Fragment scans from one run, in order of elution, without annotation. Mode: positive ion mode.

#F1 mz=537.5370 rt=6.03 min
281.297	428
282.278	999
283.281	282
299.307	435
300.310	68
301.311	61
310.305	31
338.256	26
489.796	38
537.539	741

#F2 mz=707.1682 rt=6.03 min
357.062	51
359.024	44
373.100	76
446.111	35
447.128	45
665.471	34
667.520	45
696.888	39
705.538	38
707.170	999

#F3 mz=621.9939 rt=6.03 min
269.936	31
331.948	38
339.250	218
340.255	45
413.975	36
455.984	38
477.989	31
540.007	135
618.480	62
619.491	999

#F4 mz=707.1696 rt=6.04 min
223.067	25
282.049	26
283.047	27
343.022	26
356.073	30
357.064	50
374.094	36
447.115	34
601.840	27
707.167	999

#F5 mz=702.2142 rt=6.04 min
281.048	319
285.011	321
299.060	294
355.070	938
356.066	323
359.029	285
371.102	999
372.098	562
373.099	285
445.119	378

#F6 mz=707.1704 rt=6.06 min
225.065	37
226.042	49
355.068	63
357.067	70
373.103	36
374.096	74
431.088	37
642.480	38
679.552	39
707.167	999

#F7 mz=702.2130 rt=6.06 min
223.064	193
285.012	225
355.068	999
371.102	863
372.101	216
373.094	208
429.086	214
445.121	261
446.124	214
663.453	248

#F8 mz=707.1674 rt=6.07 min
237.027	43
356.067	46
357.063	52
371.156	48
373.096	56
399.339	53
446.097	49
536.974	50
664.482	46
707.169	999

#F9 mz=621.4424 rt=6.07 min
269.937	73
339.251	381
393.968	79
415.977	75
455.987	87
477.985	120
540.006	292
558.013	70
619.492	999
621.451	87

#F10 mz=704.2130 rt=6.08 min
223.065	701
355.056	935
359.029	563
371.096	999
372.104	563
429.086	584
644.441	861
646.449	489
663.435	468
701.554	510

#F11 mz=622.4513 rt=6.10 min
267.937	70
289.939	94
339.253	203
340.255	66
393.969	83
476.000	71
540.008	264
541.009	67
619.492	999
620.495	504

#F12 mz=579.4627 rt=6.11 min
405.367	397
459.378	194
525.469	443
542.464	240
544.477	200
559.470	727
560.474	261
561.478	214
577.483	429
579.461	999

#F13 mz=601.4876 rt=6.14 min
97.100	83
190.896	77
263.230	107
279.924	90
299.259	177
471.712	72
581.570	105
598.465	162
599.465	999
601.487	656

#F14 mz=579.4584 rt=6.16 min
199.040	160
303.252	149
405.371	490
419.400	146
436.350	173
515.497	176
527.487	154
559.466	526
561.492	314
579.458	999

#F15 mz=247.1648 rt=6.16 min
123.918	27
124.086	999
125.090	84
151.949	36
165.112	121
206.124	29
210.900	38
247.163	154

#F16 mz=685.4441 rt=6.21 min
210.889	123
255.983	136
393.191	114
393.773	114
434.237	161
620.895	126
621.462	117
626.413	126
647.457	120
685.435	999

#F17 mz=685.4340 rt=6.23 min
86.096	86
118.055	75
328.785	71
352.978	118
353.276	75
391.068	77
557.324	106
602.997	75
683.459	110
685.438	999

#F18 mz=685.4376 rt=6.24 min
172.991	47
195.097	45
206.138	57
211.008	46
364.848	62
456.751	46
609.258	46
625.417	48
647.453	85
685.440	999

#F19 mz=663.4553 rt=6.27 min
383.140	334
495.270	708
496.270	331
551.329	999
552.334	207
607.346	200
607.403	655
608.398	444
625.417	241
663.458	708

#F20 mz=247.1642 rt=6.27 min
124.086	999
148.089	289
186.895	101
189.115	47
189.998	73
207.135	120
217.850	94

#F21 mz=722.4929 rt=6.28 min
190.905	50
551.325	67
552.328	47
607.399	185
663.453	210
664.455	170
665.668	55
685.360	71
685.438	999
686.440	252

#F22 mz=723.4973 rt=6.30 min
495.261	48
551.329	64
607.387	53
608.396	30
663.458	108
665.463	34
685.434	999
686.439	261
687.456	55
703.437	35

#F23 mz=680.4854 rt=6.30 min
185.026	276
188.089	276
302.798	262
451.225	269
495.261	420
607.389	324
643.426	317
653.997	296
663.450	999
664.473	634

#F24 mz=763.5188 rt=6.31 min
101.070	999
102.073	106
294.899	113
317.207	83
339.199	86
348.198	90
360.752	86
371.732	83
591.445	86
763.513	86

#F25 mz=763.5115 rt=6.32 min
101.072	999
241.102	74
353.200	67
476.680	85
506.994	67
599.479	107
609.415	67
660.684	70
663.288	69
725.371	80

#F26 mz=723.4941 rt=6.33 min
551.329	30
552.325	47
607.394	111
608.399	26
663.453	118
664.453	65
665.455	38
685.437	999
686.441	335
687.431	42

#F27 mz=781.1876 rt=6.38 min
116.108	64
223.064	63
284.812	83
297.084	77
355.054	62
356.068	136
371.105	134
421.233	60
778.509	73
781.188	999

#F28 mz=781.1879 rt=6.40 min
223.061	41
225.043	42
297.078	36
299.061	67
355.072	80
361.025	65
371.099	122
374.109	46
448.117	52
781.188	999

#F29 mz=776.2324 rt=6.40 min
223.060	394
281.048	413
299.064	319
355.071	822
356.071	390
371.101	999
372.100	267
373.106	627
429.089	552
445.113	470

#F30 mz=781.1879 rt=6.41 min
301.054	48
341.023	41
371.100	75
372.107	38
373.090	53
430.097	39
446.123	38
503.110	48
504.120	38
781.191	999

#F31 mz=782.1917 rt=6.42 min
124.091	102
178.124	77
242.848	77
302.804	96
371.097	151
429.086	91
615.020	79
699.599	76
710.905	77
782.193	999

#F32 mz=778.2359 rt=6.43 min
300.060	275
355.068	808
356.066	311
357.070	555
371.102	999
373.097	262
429.086	369
445.120	315
446.121	338
504.111	293

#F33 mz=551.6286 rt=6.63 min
133.098	378
150.181	437
198.860	369
203.908	340
222.866	330
324.750	679
375.219	320
417.776	320
549.248	456
551.633	999

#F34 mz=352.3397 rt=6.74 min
75.024	290
127.094	152
155.969	101
209.087	103
225.200	118
239.227	130
329.324	999
329.893	137
330.327	218
352.339	442

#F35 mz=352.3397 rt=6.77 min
77.042	132
80.948	206
158.963	190
216.922	260
226.954	228
286.081	148
329.325	999
331.326	196
350.120	138
352.342	636

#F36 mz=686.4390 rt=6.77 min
81.027	130
93.031	138
129.985	138
208.917	134
301.896	184
378.829	130
390.961	203
603.028	126
683.968	203
686.430	999

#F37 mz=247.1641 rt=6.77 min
80.948	223
82.947	70
124.029	94
124.045	80
124.086	999
125.090	300
181.985	85
190.032	85
206.140	75
247.165	145

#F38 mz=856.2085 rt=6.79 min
209.010	113
268.992	138
355.067	120
356.083	135
357.068	187
371.103	128
373.090	118
396.968	120
447.120	123
856.210	999

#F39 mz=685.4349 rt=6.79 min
80.947	71
81.032	68
249.856	60
404.136	59
455.357	63
469.129	54
502.916	63
683.388	60
683.466	131
685.431	999

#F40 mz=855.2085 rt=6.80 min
223.063	119
355.065	200
356.069	209
357.074	225
360.032	123
371.095	184
372.111	139
445.125	118
446.116	163
855.205	999

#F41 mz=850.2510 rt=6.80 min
223.068	346
281.050	205
297.086	267
341.023	185
355.068	999
371.104	605
372.103	397
429.092	684
445.116	397
446.122	684

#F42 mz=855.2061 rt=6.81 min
355.066	201
356.075	112
371.101	249
372.103	173
373.094	147
431.091	154
445.113	93
448.106	125
509.729	78
855.204	999

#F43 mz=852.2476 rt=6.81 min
281.066	302
299.054	265
300.058	520
355.069	999
359.026	307
371.109	281
429.093	250
446.123	338
447.036	265
504.102	260

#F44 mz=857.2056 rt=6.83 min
80.946	113
140.066	102
196.857	92
304.805	94
398.951	129
466.690	105
551.260	100
758.378	108
855.214	999
857.206	774

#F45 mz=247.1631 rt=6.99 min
80.946	65
107.061	46
124.086	999
125.087	147
148.087	68
201.132	54
204.865	56
206.141	58
230.156	56
245.146	51

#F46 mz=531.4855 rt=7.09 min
80.949	139
140.903	91
158.953	116
216.919	95
227.960	86
239.233	86
333.210	100
363.004	91
489.799	158
531.488	999

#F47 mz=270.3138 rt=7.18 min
132.989	79
142.996	95
153.065	60
158.188	91
189.114	62
211.996	69
254.244	160
270.315	999

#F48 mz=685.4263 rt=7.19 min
137.054	621
164.920	863
250.909	605
294.000	530
294.938	621
385.793	772
399.763	605
569.388	999
617.965	545
629.448	605

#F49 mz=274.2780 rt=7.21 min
80.946	999
90.978	233
108.969	308
191.101	258
206.875	142
213.989	308
215.022	375

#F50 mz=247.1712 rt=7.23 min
80.948	88
83.062	33
90.976	40
117.961	31
124.086	999
125.087	128
126.001	31
164.968	24
165.111	107
206.138	37

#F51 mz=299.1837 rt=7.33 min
82.947	85
212.982	91
251.930	80
299.187	999

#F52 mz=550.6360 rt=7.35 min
132.982	316
142.934	566
248.935	300
271.261	375
298.345	999
299.351	699
313.292	350
325.147	308
354.282	325
362.788	425

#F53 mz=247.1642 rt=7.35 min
80.947	45
124.086	999
125.090	165
149.089	34
162.916	30
165.115	110
169.042	50
206.141	114
236.891	38
242.044	48

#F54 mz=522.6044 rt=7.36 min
117.963	100
132.989	102
165.068	113
227.955	113
249.143	100
260.931	105
292.960	105
406.246	97
439.146	121
522.598	999

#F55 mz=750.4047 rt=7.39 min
209.077	119
226.953	237
269.099	104
284.823	119
408.851	106
693.341	155
709.379	999
710.376	409
711.382	435
712.385	225

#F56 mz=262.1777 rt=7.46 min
119.088	67
123.113	41
128.058	43
149.055	41
152.984	40
161.132	37
189.086	50
245.135	57
260.170	47
262.180	999

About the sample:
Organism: Homo sapiens
Mass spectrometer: maXis
Preparation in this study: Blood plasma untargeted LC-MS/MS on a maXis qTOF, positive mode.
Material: blood plasma
Time: 480 min after dosing
Method: LC-MS/MS positive mode maXis
Clinical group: after antibiotics
Treatment: probe drugs (omeprazole, dextromethorphan, caffeine, midazolam)
Data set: INN - Drug Metabolism Blood
